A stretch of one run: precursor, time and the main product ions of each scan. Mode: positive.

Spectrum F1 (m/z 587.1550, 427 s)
(207.0717,100)
(208.0689,76)
(247.0575,73)

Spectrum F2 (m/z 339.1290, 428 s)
(95.0665,62)
(100.0777,48)
(100.1162,69)
(100.9563,41)
(106.0807,74)
(109.0637,56)
(139.0732,44)
(153.1271,59)
(160.0213,41)
(161.0642,66)
(163.0173,77)
(180.1038,44)
(187.0773,49)
(191.0694,38)
(191.0877,39)
(193.1268,74)
(204.1108,39)
(213.1116,39)
(215.1339,48)
(222.1677,38)
(222.2318,43)
(241.1883,43)
(251.1176,41)
(252.1300,39)
(253.0791,74)
(267.1252,64)
(278.0813,41)
(279.0027,48)
(281.0638,44)
(298.1723,77)
(299.1635,57)
(299.1754,49)
(321.1963,39)
(322.2512,100)
(322.2692,79)
(323.0635,38)

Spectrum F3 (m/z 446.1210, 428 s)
(149.0236,100)
(150.0274,12)
(189.0560,26)
(190.0540,5)
(194.0791,4)
(205.0456,17)
(205.0586,10)
(206.0547,7)
(207.0662,84)
(208.0706,11)
(229.1051,4)
(263.0887,49)
(263.0991,22)
(264.1004,4)
(297.0347,13)
(297.0455,10)
(298.0479,5)
(301.1447,5)
(308.1872,8)
(311.0630,7)
(323.1759,4)
(339.1100,4)
(345.1835,9)
(345.2029,5)
(346.1951,20)
(347.1558,6)
(351.6755,4)
(353.0669,45)
(354.0716,13)
(355.0658,6)
(355.0834,35)
(364.1000,5)
(369.0935,6)
(411.1146,15)
(412.1041,5)
(429.2829,5)

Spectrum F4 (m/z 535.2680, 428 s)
(135.0894,93)
(163.1357,57)
(195.1215,41)
(274.1798,41)
(305.0811,76)
(320.0522,43)
(328.0767,43)
(337.0799,65)
(337.2245,48)
(349.2426,57)
(354.0614,54)
(356.2195,52)
(372.1944,41)
(376.1900,67)
(381.1000,41)
(400.2228,100)
(403.1470,44)
(407.1830,44)
(415.0092,41)
(426.2972,76)
(430.2979,50)
(433.1301,41)
(436.1358,59)
(438.3071,52)
(444.0549,81)
(445.7820,94)
(449.1073,52)
(473.0732,72)
(492.2870,50)
(495.1040,48)
(495.2027,57)
(496.2826,43)
(517.2324,57)
(518.2820,50)
(527.2781,63)

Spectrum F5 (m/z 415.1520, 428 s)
(99.0777,41)
(105.0681,76)
(121.0346,50)
(133.0255,70)
(147.1160,44)
(148.0717,41)
(161.0886,52)
(170.0708,63)
(213.1133,48)
(233.0179,44)
(253.1320,76)
(273.1636,46)
(275.1434,66)
(284.0826,41)
(287.1066,41)
(293.0956,46)
(293.1454,41)
(297.0488,96)
(297.1492,79)
(297.2614,61)
(298.0535,61)
(305.1798,42)
(314.2513,41)
(315.1523,46)
(316.1223,41)
(321.0014,59)
(341.0765,68)
(349.1563,72)
(355.1015,52)
(374.2137,79)
(375.1630,55)
(375.1877,100)
(379.2877,48)
(393.2137,46)
(397.1859,42)
(411.3114,74)

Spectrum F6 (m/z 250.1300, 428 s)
(81.0742,3)
(105.0768,4)
(107.0567,4)
(121.1062,5)
(135.1164,4)
(138.0590,3)
(142.0817,6)
(144.0935,4)
(148.1189,3)
(151.0063,4)
(152.1472,3)
(171.0718,4)
(208.1100,16)
(208.1290,5)
(209.1297,8)
(220.1203,5)
(221.1227,4)
(222.1279,11)
(234.1263,8)
(235.1358,100)
(236.1317,6)
(236.1423,11)

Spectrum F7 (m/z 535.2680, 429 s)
(121.1079,48)
(140.0708,33)
(177.1134,37)
(193.0898,34)
(207.0677,40)
(213.0922,59)
(229.0492,29)
(246.1615,56)
(276.2408,33)
(281.0564,33)
(285.1818,38)
(309.0972,45)
(349.1699,30)
(354.0782,33)
(364.2798,33)
(370.9284,42)
(376.1068,33)
(395.0981,63)
(401.0862,33)
(401.1644,36)
(409.2024,51)
(412.6736,30)
(450.1945,55)
(472.7544,29)
(484.7590,32)
(489.0339,60)
(489.0619,29)
(495.1629,100)
(496.1123,40)
(501.2377,38)
(505.1898,34)
(515.1004,42)
(527.2905,37)
(529.0820,47)

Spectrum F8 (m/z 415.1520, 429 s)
(97.0652,47)
(114.0845,28)
(133.0938,32)
(137.0674,40)
(165.0597,26)
(171.1043,58)
(181.0293,30)
(182.0500,29)
(191.1399,26)
(193.0914,38)
(193.1302,35)
(209.1265,23)
(236.1070,100)
(243.1445,30)
(244.1230,38)
(245.1216,38)
(247.1371,43)
(275.1397,60)
(285.0757,22)
(297.2432,90)
(310.1275,26)
(313.1183,24)
(314.1308,49)
(316.1197,52)
(318.2558,31)
(319.2356,41)
(324.1358,35)
(333.1296,22)
(343.1469,22)
(346.2812,31)
(363.2164,30)
(375.0373,31)
(375.1725,62)
(375.2205,57)
(378.1644,33)
(388.2130,22)

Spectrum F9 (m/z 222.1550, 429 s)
(68.9959,14)
(85.0536,13)
(87.0040,13)
(95.0846,11)
(97.0415,12)
(110.0729,20)
(113.9475,11)
(117.0657,9)
(118.0654,9)
(120.0926,13)
(124.1083,8)
(127.0597,11)
(127.0979,12)
(130.0793,12)
(131.0866,9)
(131.0924,11)
(135.0773,14)
(135.0852,11)
(135.1190,10)
(137.0212,9)
(140.9878,9)
(142.0634,9)
(146.0038,9)
(160.0759,11)
(165.0678,18)
(166.0806,16)
(166.1172,12)
(180.0945,28)
(191.0748,13)
(205.0504,11)
(206.1013,16)
(207.0959,24)
(207.1067,100)
(207.1354,19)
(220.1643,21)
(220.1724,10)

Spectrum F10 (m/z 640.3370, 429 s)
(89.0558,22)
(109.0634,29)
(124.9939,36)
(131.0761,26)
(242.0860,91)
(247.0577,35)
(254.1374,25)
(279.9365,22)
(294.2065,22)
(309.9782,39)
(323.0945,23)
(323.1736,100)
(336.0606,23)
(347.1857,20)
(371.1400,32)
(385.1516,46)
(405.1990,38)
(428.1362,24)
(430.2130,24)
(439.1438,27)
(448.2229,23)
(501.0339,34)
(503.1481,25)
(504.2834,64)
(536.4158,40)
(544.0068,25)
(554.1634,30)
(559.2138,27)
(560.2960,23)
(586.3168,22)
(602.8304,21)
(623.2644,28)
(624.8243,28)
(629.1986,26)
(631.8575,23)
(635.3745,43)

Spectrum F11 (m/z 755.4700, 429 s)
(95.0849,2)
(177.1183,2)
(185.0972,2)
(227.1006,1)
(253.1457,1)
(266.1823,2)
(307.1874,2)
(312.9198,1)
(383.2176,2)
(388.1705,1)
(395.2088,2)
(396.2008,3)
(421.1468,1)
(467.1657,1)
(469.1779,1)
(476.1878,2)
(476.2080,2)
(494.8865,1)
(530.2792,3)
(538.3018,2)
(541.4186,1)
(560.4326,2)
(592.0916,2)
(592.2092,3)
(599.4163,2)
(605.8777,2)
(627.3622,2)
(641.3336,2)
(643.8441,2)
(711.3682,2)
(722.3992,2)
(727.3453,1)
(739.2719,1)
(748.3846,2)
(755.4800,100)

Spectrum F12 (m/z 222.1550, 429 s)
(77.0456,32)
(79.0557,27)
(84.0471,17)
(91.0588,38)
(93.0728,17)
(95.0846,45)
(95.0902,13)
(96.9726,14)
(97.9683,30)
(98.0629,12)
(99.9306,14)
(99.9440,25)
(103.0520,14)
(109.0666,14)
(111.0871,18)
(113.0162,18)
(113.9428,16)
(115.0547,16)
(116.0589,25)
(121.0969,13)
(123.1133,15)
(125.0759,18)
(131.0835,12)
(135.0813,14)
(152.1110,31)
(162.0944,13)
(163.0440,14)
(176.0909,22)
(177.0726,17)
(181.0726,13)
(190.0819,30)
(193.0818,13)
(195.0285,14)
(206.0974,68)
(207.0964,36)
(207.1041,100)

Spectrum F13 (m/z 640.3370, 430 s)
(191.0940,41)
(211.0898,31)
(215.0859,32)
(229.0508,46)
(266.0592,35)
(308.1295,34)
(372.9137,58)
(380.8370,39)
(389.0379,30)
(396.1175,74)
(409.2303,100)
(433.1219,51)
(445.0929,45)
(479.2500,38)
(489.1851,49)
(490.3396,31)
(496.2092,31)
(520.8604,32)
(530.3659,68)
(535.2245,32)
(539.6415,31)
(541.6756,70)
(556.3128,31)
(559.1219,36)
(578.2415,38)
(590.3506,36)
(595.1517,77)
(598.3397,50)
(608.3444,92)
(611.8551,32)
(615.2836,31)
(622.2003,50)
(623.3264,45)
(631.8253,34)

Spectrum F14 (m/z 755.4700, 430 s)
(143.0410,40)
(158.1273,27)
(161.0586,33)
(225.0875,26)
(337.1259,37)
(339.1433,28)
(406.1110,26)
(406.1549,26)
(485.7776,39)
(488.2958,24)
(499.5205,24)
(512.8327,22)
(536.2261,37)
(545.2509,34)
(566.3112,28)
(568.3125,31)
(572.2236,26)
(618.3546,29)
(628.2449,27)
(629.2750,27)
(637.8375,71)
(666.5192,22)
(667.2376,30)
(668.1820,24)
(677.3376,31)
(681.3465,100)
(686.4131,27)
(693.2128,27)
(696.9112,24)
(712.3856,26)
(713.2099,27)
(727.6806,31)
(734.2884,22)

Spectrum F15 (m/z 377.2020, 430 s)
(71.0492,48)
(81.0688,44)
(91.0569,54)
(105.0299,78)
(116.0591,58)
(122.0937,40)
(123.0841,42)
(123.1219,58)
(141.0597,44)
(142.1592,38)
(152.0340,38)
(155.0509,42)
(166.1290,54)
(176.0852,44)
(180.9689,68)
(210.1456,40)
(231.0875,76)
(249.1042,48)
(254.1120,48)
(263.1666,54)
(271.7073,40)
(275.1312,44)
(277.1956,40)
(277.8670,42)
(278.8501,38)
(287.1604,40)
(289.1378,44)
(291.0968,38)
(317.0943,56)
(318.2440,48)
(320.1254,40)
(336.1527,40)
(336.2473,100)
(359.2294,46)
(359.2655,38)
(360.1607,42)

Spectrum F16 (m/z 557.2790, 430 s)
(133.0823,52)
(135.0777,57)
(189.0693,30)
(195.1080,100)
(207.0658,66)
(222.0665,30)
(245.1060,30)
(265.0849,34)
(269.1870,29)
(283.1200,32)
(290.2038,30)
(305.1593,29)
(329.1186,29)
(332.1532,30)
(343.7506,67)
(358.2289,62)
(390.7445,32)
(398.1998,29)
(408.2199,34)
(409.8138,60)
(413.2014,76)
(430.8901,54)
(432.7801,38)
(439.3192,49)
(452.2776,35)
(471.2868,29)
(474.8207,40)
(475.1293,34)
(476.2550,49)
(478.7227,66)
(489.2060,77)
(497.2678,29)
(503.2429,46)
(528.2831,41)
(548.2917,29)
(548.8141,29)

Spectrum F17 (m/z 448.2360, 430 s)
(86.0656,43)
(121.0897,35)
(135.1107,31)
(138.0903,39)
(149.0237,64)
(179.9370,46)
(183.0558,35)
(193.0866,38)
(199.0829,49)
(199.1006,35)
(205.0572,55)
(207.0691,100)
(228.2299,34)
(229.0379,34)
(233.1225,36)
(237.1042,46)
(243.0873,73)
(259.1893,41)
(273.1543,53)
(277.1529,42)
(285.1782,49)
(313.1303,35)
(339.2003,35)
(367.0071,60)
(370.8076,34)
(389.7480,36)
(391.6530,36)
(402.3178,31)
(403.0262,34)
(408.1917,70)
(416.2245,34)
(421.1700,48)
(430.1266,70)
(430.1717,31)
(431.2759,29)

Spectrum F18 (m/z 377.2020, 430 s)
(103.0769,22)
(109.0665,31)
(112.1154,17)
(119.0847,37)
(121.0646,17)
(123.0788,24)
(123.1118,16)
(152.9876,49)
(163.1003,14)
(166.1302,19)
(167.0412,32)
(174.0544,15)
(179.1053,15)
(187.1506,16)
(200.1268,24)
(204.0659,22)
(225.1101,15)
(231.0971,15)
(235.0226,20)
(238.0925,14)
(239.1266,51)
(243.1109,19)
(263.1731,22)
(265.0371,17)
(276.1609,15)
(276.8448,41)
(278.2330,14)
(279.1371,18)
(289.0856,20)
(299.1859,31)
(303.1392,16)
(335.2058,35)
(337.1732,27)
(341.2054,22)
(373.0815,18)
(377.2074,100)

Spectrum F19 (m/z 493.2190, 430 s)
(112.1119,25)
(114.0889,27)
(138.1306,36)
(151.1096,29)
(163.0296,24)
(177.1001,31)
(206.1152,22)
(207.1371,34)
(215.1321,25)
(219.1543,40)
(224.0829,27)
(229.0414,26)
(235.1638,22)
(249.1065,100)
(264.0941,37)
(278.1770,30)
(293.0832,53)
(300.1491,26)
(305.1442,24)
(310.2958,34)
(321.1729,22)
(327.1147,24)
(345.2294,28)
(361.2110,27)
(394.1847,25)
(395.1613,24)
(407.2372,37)
(410.9698,26)
(416.0473,24)
(452.1889,29)
(453.2194,28)
(465.2439,50)
(476.2002,24)
(476.2998,31)
(484.7648,28)
(485.2773,42)

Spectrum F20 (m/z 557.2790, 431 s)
(92.0226,15)
(112.1138,27)
(138.0688,18)
(157.0508,17)
(203.1164,25)
(213.1001,23)
(215.1521,34)
(219.9813,15)
(226.1566,36)
(234.1492,15)
(253.2017,15)
(262.1282,26)
(264.2294,16)
(265.1081,18)
(275.1326,20)
(286.0517,29)
(290.2024,18)
(303.1621,21)
(310.0942,18)
(329.1375,16)
(345.2167,18)
(357.1408,15)
(358.2308,18)
(388.3763,18)
(397.2665,19)
(399.2017,17)
(434.3914,36)
(441.4979,26)
(442.6978,100)
(446.2977,17)
(451.8364,25)
(467.3398,24)
(482.9501,16)
(521.2715,16)
(548.2722,55)
(548.2991,22)

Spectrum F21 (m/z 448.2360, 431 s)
(121.0733,43)
(139.0762,21)
(146.0941,20)
(160.9818,21)
(173.1020,50)
(192.0447,22)
(194.0525,26)
(201.1707,22)
(207.0698,38)
(209.0858,23)
(229.0471,53)
(243.1185,22)
(245.1177,20)
(277.1467,26)
(277.2464,27)
(278.0923,33)
(290.0758,28)
(322.2488,26)
(332.6696,22)
(334.1664,28)
(341.2096,20)
(341.2599,20)
(350.1901,24)
(351.2004,23)
(364.1110,21)
(366.1321,25)
(371.1553,25)
(376.1169,21)
(385.0891,33)
(407.1055,29)
(407.1758,60)
(420.0969,23)
(420.2560,100)
(431.2543,25)
(431.2785,56)
(437.2693,21)

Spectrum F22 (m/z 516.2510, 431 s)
(107.0504,17)
(133.0933,100)
(135.0801,17)
(148.0825,18)
(166.9620,19)
(177.1059,21)
(185.1046,18)
(191.0757,28)
(211.0918,17)
(225.0901,20)
(233.0805,20)
(250.9440,20)
(261.1444,16)
(262.1581,17)
(268.1001,18)
(282.2037,15)
(283.1046,20)
(284.1837,43)
(285.1944,17)
(296.1762,17)
(299.6822,23)
(301.0796,17)
(337.1295,17)
(377.1183,29)
(389.1986,25)
(391.1970,16)
(399.0799,15)
(459.1499,38)
(460.1062,21)
(464.2724,24)
(470.1387,20)
(477.1016,17)
(478.2783,34)
(480.2634,19)
(499.1779,15)
(507.7730,18)

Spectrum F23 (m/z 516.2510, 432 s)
(130.0914,50)
(140.0703,29)
(149.0246,68)
(152.0071,33)
(188.9879,38)
(241.0873,29)
(251.1447,39)
(251.1877,40)
(279.1411,79)
(291.1020,34)
(297.1935,63)
(307.0605,89)
(309.2525,31)
(316.1861,41)
(321.1662,29)
(333.2033,45)
(353.0688,34)
(353.1063,46)
(380.9616,32)
(384.2123,38)
(389.2091,100)
(392.7240,56)
(397.1110,40)
(414.1696,32)
(419.1754,31)
(425.5194,31)
(434.9768,29)
(439.8134,31)
(471.2249,48)
(481.2166,35)
(487.2545,55)
(488.2490,44)
(493.6823,31)
(507.2774,36)
(508.2772,63)

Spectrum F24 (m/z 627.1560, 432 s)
(215.0638,31)
(229.0470,63)
(259.0479,12)
(265.1114,47)
(305.1010,100)
(309.2195,14)
(349.2010,21)
(357.0434,22)
(377.2617,13)
(392.1964,13)
(413.1238,12)
(414.1340,14)
(419.0271,20)
(425.2008,34)
(433.3092,12)
(435.1164,14)
(439.1630,14)
(442.0618,18)
(453.1062,18)
(453.1384,15)
(455.7927,13)
(470.1126,12)
(510.7581,16)
(523.1251,62)
(524.1250,16)
(524.7814,14)
(528.1018,12)
(528.2837,21)
(535.2330,16)
(586.1706,13)
(601.3262,13)
(609.3267,25)
(610.3597,23)
(610.8309,19)
(623.2629,12)

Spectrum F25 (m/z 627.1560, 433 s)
(135.0780,27)
(165.0907,40)
(211.0659,100)
(211.1444,32)
(229.0482,44)
(229.0583,32)
(230.0526,27)
(231.0662,27)
(250.1239,30)
(263.1011,41)
(283.1160,27)
(288.2379,27)
(325.0907,35)
(333.1248,49)
(362.1553,29)
(363.1804,60)
(397.2020,32)
(413.1215,49)
(413.1652,41)
(421.0858,37)
(471.1646,61)
(496.2208,29)
(501.2739,27)
(514.3615,41)
(522.1639,40)
(527.4093,32)
(528.2835,43)
(537.8014,34)
(547.3185,71)
(580.0600,34)
(585.2268,30)
(610.8147,37)
(616.0537,28)

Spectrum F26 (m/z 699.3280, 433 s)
(171.1371,1)
(175.1380,2)
(181.0560,3)
(182.0425,3)
(231.0923,2)
(285.1700,2)
(294.2204,2)
(303.2090,2)
(309.1621,1)
(319.2112,1)
(365.1801,5)
(374.2520,2)
(377.2151,2)
(422.1515,2)
(459.3564,2)
(489.2749,2)
(490.2615,1)
(504.1425,2)
(523.7726,1)
(527.2137,3)
(550.0322,1)
(564.2017,1)
(570.3188,1)
(579.2531,2)
(592.4850,1)
(618.9728,3)
(619.2659,1)
(638.3528,1)
(650.2563,2)
(654.2314,2)
(678.3201,1)
(678.8026,1)
(682.3199,1)
(685.0612,2)
(691.3934,4)
(699.3378,100)

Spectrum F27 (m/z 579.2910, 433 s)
(144.0826,39)
(180.1095,90)
(201.1742,30)
(227.0400,36)
(227.1713,30)
(279.2139,100)
(281.1897,39)
(294.1955,31)
(301.1891,88)
(314.1438,34)
(327.1108,33)
(330.2446,33)
(365.1912,34)
(392.1320,30)
(395.0243,41)
(423.1718,31)
(457.0455,54)
(463.4641,60)
(464.3011,34)
(471.2763,34)
(490.2751,30)
(493.1170,30)
(500.7823,46)
(503.1711,36)
(508.2981,36)
(518.2784,52)
(521.2246,30)
(528.5641,34)
(545.2789,55)
(550.1991,42)
(560.3875,29)
(561.3531,30)
(571.2791,30)
(575.7922,29)

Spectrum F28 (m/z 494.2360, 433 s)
(116.0491,32)
(153.0917,39)
(181.0643,36)
(194.9994,36)
(195.0674,35)
(200.1095,36)
(224.1249,69)
(225.0927,42)
(232.1247,54)
(234.0500,34)
(240.1572,72)
(241.1609,34)
(245.1266,39)
(251.1247,89)
(258.1415,73)
(262.1261,35)
(266.1546,38)
(283.1677,38)
(291.1809,35)
(300.3741,36)
(315.1673,55)
(323.1451,77)
(326.1933,34)
(344.3044,35)
(349.1226,62)
(379.1106,45)
(391.1526,42)
(392.1552,36)
(396.2542,55)
(421.2298,45)
(423.3649,38)
(465.2419,43)
(465.7339,58)
(465.7480,73)
(477.3720,34)
(485.2517,100)

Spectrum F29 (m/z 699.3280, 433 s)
(171.0508,3)
(175.0667,2)
(193.0967,2)
(225.0865,1)
(257.0823,1)
(270.2513,1)
(333.1982,2)
(339.1773,1)
(355.2794,2)
(374.1479,1)
(406.1759,2)
(452.8485,2)
(455.1965,2)
(474.9396,1)
(496.3531,2)
(500.2852,2)
(520.3000,2)
(542.2858,2)
(571.0413,2)
(571.9455,2)
(573.2363,1)
(584.2919,2)
(594.9127,2)
(600.2040,1)
(607.2717,2)
(620.3648,2)
(620.9658,1)
(640.2148,2)
(642.3367,5)
(653.3406,5)
(654.3280,2)
(664.2542,1)
(674.9718,1)
(678.8204,2)
(690.2310,1)
(699.3382,100)

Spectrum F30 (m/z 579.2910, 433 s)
(84.0828,38)
(87.0457,56)
(149.0238,37)
(172.0444,41)
(185.0882,35)
(204.1071,41)
(204.1654,57)
(213.0880,37)
(223.1546,32)
(231.9907,46)
(239.1270,47)
(256.1288,43)
(273.1477,35)
(299.1555,38)
(301.1918,53)
(302.1945,43)
(305.0816,35)
(318.2202,35)
(321.1801,32)
(331.9375,62)
(354.1823,41)
(359.1337,34)
(386.0751,38)
(399.1135,37)
(434.1041,32)
(442.3092,40)
(460.2143,35)
(491.2469,100)
(508.3387,51)
(535.1710,37)
(539.0275,65)
(541.9152,50)
(543.2346,44)

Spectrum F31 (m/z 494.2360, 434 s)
(100.1121,20)
(107.0523,20)
(109.1045,20)
(140.0413,33)
(147.1245,23)
(158.0755,23)
(175.1103,24)
(184.0688,35)
(189.0635,24)
(231.0231,28)
(255.9006,22)
(271.8210,20)
(297.1122,20)
(322.1660,32)
(336.1814,21)
(338.0273,25)
(363.1911,23)
(369.2841,22)
(388.3359,40)
(388.3542,100)
(390.1645,26)
(396.2621,22)
(400.7612,25)
(402.2507,37)
(407.1205,20)
(410.1511,23)
(412.2114,33)
(413.0653,30)
(437.1691,28)
(450.2236,20)
(451.2613,24)
(453.2245,23)
(454.2724,26)
(459.1976,23)
(465.2399,78)
(467.3687,62)

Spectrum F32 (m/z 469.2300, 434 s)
(159.0776,28)
(181.0517,7)
(209.1181,32)
(237.1125,100)
(238.1144,8)
(293.1761,7)

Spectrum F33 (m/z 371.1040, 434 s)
(109.0593,3)
(141.0898,14)
(141.0999,4)
(149.0287,4)
(168.1791,4)
(169.0846,12)
(212.2022,4)
(251.0905,100)
(252.1021,5)
(253.1866,3)
(254.1946,3)
(331.1853,5)

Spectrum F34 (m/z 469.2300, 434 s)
(159.0777,25)
(209.1180,31)
(237.1131,100)
(238.1143,7)
(293.1757,5)

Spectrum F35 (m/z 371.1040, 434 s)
(99.0778,4)
(141.0934,21)
(142.1556,5)
(169.0824,11)
(169.0954,4)
(184.1330,5)
(198.0758,9)
(208.0278,3)
(219.1383,4)
(223.1014,4)
(235.1802,5)
(251.0905,100)
(252.0895,7)
(252.1007,4)
(253.1935,6)
(257.0628,3)
(266.2446,5)
(269.0933,4)
(353.2274,4)
(354.3309,6)

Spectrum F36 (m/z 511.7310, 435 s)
(109.0981,4)
(119.0870,5)
(121.0984,3)
(149.1323,6)
(173.1370,5)
(174.0405,3)
(175.1481,4)
(175.1580,3)
(191.1796,4)
(198.0316,6)
(215.1711,3)
(219.1767,3)
(221.1367,4)
(241.0466,3)
(244.0522,7)
(261.0281,12)
(262.0501,7)
(271.0574,27)
(275.0024,4)
(275.0160,5)
(335.0335,19)
(336.0479,3)
(407.0859,13)
(421.0649,3)
(481.0874,100)
(482.0934,12)
(483.0849,3)
(491.2408,63)
(491.7378,34)
(492.2420,12)

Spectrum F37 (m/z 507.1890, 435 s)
(105.0354,46)
(131.0871,45)
(142.8908,43)
(148.0726,66)
(164.1142,48)
(185.0607,38)
(186.0398,41)
(191.0698,52)
(213.1079,52)
(235.0979,38)
(240.0928,39)
(263.1650,38)
(266.0979,39)
(270.0883,61)
(277.9556,38)
(288.0965,77)
(290.1155,38)
(294.0989,71)
(309.2175,38)
(361.2625,68)
(389.1260,55)
(423.1342,38)
(427.1252,84)
(428.1399,57)
(437.1335,52)
(440.1626,50)
(452.8070,41)
(463.7975,41)
(466.1840,43)
(469.1469,100)
(489.1486,45)
(489.2181,70)
(489.2755,39)
(490.2367,71)
(490.2800,89)
(493.2178,46)

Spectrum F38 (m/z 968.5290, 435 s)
(967.5132,10)
(968.4053,1)
(968.5181,100)

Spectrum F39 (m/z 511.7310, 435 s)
(85.0284,6)
(107.0911,5)
(109.1015,8)
(145.1033,5)
(159.1188,4)
(161.1339,10)
(171.0035,6)
(175.1562,4)
(187.1493,5)
(203.1832,6)
(204.0497,4)
(215.1808,3)
(217.1946,4)
(229.1962,6)
(244.0407,4)
(248.0566,4)
(261.0277,15)
(262.0473,5)
(271.0555,33)
(275.0084,7)
(301.0359,4)
(311.0508,7)
(335.0212,14)
(335.0382,18)
(395.0492,7)
(407.0907,30)
(419.2220,5)
(423.3778,4)
(447.2019,4)
(459.2146,4)
(481.0873,100)
(482.0916,17)
(491.2411,98)
(491.7447,35)
(492.2460,22)
(505.0897,5)

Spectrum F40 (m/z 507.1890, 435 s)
(83.0539,100)
(84.0452,39)
(131.0521,44)
(135.0753,35)
(171.0047,48)
(199.0723,32)
(225.0942,36)
(229.0827,33)
(229.1432,55)
(237.1713,36)
(247.0562,39)
(264.0796,32)
(265.1047,32)
(278.1501,35)
(297.1113,33)
(317.2204,53)
(327.1096,41)
(327.1500,36)
(331.1015,32)
(353.2382,38)
(369.1603,33)
(371.6851,41)
(374.1473,76)
(377.2459,33)
(379.1792,47)
(421.1963,36)
(428.1190,50)
(435.2137,32)
(444.2141,36)
(463.3093,42)
(464.2599,52)
(472.2808,47)
(481.2599,38)
(489.2202,35)
(489.2449,42)
(507.1828,89)

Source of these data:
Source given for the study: cover crops
Preparation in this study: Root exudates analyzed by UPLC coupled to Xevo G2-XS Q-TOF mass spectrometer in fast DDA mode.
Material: root exudate
Project: CoverCrop RootExudates LCMS/MS DDA
